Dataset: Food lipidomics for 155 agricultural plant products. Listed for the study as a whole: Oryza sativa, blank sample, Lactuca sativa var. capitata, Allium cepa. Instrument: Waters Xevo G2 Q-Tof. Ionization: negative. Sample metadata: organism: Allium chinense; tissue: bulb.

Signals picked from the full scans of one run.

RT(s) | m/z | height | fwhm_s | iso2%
708 | 299.203 | 7.0e2 | 13 | -
708 | 187.944 | 2.6e2 | 2 | -
708 | 320.714 | 5.6e2 | 5 | -
708 | 101.932 | 3.5e2 | 1 | -
709 | 157.051 | 2.6e2 | 2 | -
710 | 322.718 | 6.8e2 | 3 | -
710 | 673.472 | 1.9e2 | 3 | -
710 | 195.812 | 4.7e2 | 7 | -
710 | 134.034 | 3.7e2 | 2 | -
710 | 121.040 | 2.7e2 | 1 | -
711 | 319.229 | 3.1e2 | 1 | -
711 | 221.844 | 2.9e2 | 4 | -
711 | 201.956 | 2.2e2 | 2 | -
711 | 672.466 | 2.1e2 | 2 | -
712 | 199.804 | 3.8e2 | 1 | -
712 | 257.816 | 2.7e2 | 3 | -
712 | 138.022 | 2.0e2 | 2 | -
712 | 197.806 | 5.0e2 | 2 | -
712 | 150.066 | 4.7e2 | 1 | -
712 | 134.896 | 2.6e2 | 3 | -
712 | 127.051 | 2.3e2 | 2 | -
712 | 146.962 | 4.8e2 | 2 | -
712 | 152.049 | 2.2e2 | 2 | -
712 | 106.047 | 2.1e2 | 2 | -
713 | 695.462 | 6.6e2 | 2 | -
713 | 130.039 | 1.9e2 | 2 | -
713 | 255.825 | 3.6e2 | 4 | -
714 | 324.714 | 3.2e2 | 5 | -
714 | 127.052 | 2.4e2 | 1 | -
714 | 315.189 | 1.8e2 | 2 | -
714 | 146.967 | 4.9e2 | 4 | -
714 | 223.836 | 1.9e2 | 2 | -
714 | 134.897 | 1.8e2 | 1 | -
714 | 695.469 | 5.0e2 | 2 | -
714 | 221.840 | 4.3e2 | 2 | -
715 | 136.053 | 3.3e2 | 2 | -
715 | 261.897 | 2.0e2 | 2 | -
715 | 195.811 | 3.7e2 | 2 | -
715 | 318.722 | 2.5e2 | 3 | -
715 | 138.020 | 2.7e2 | 1 | -
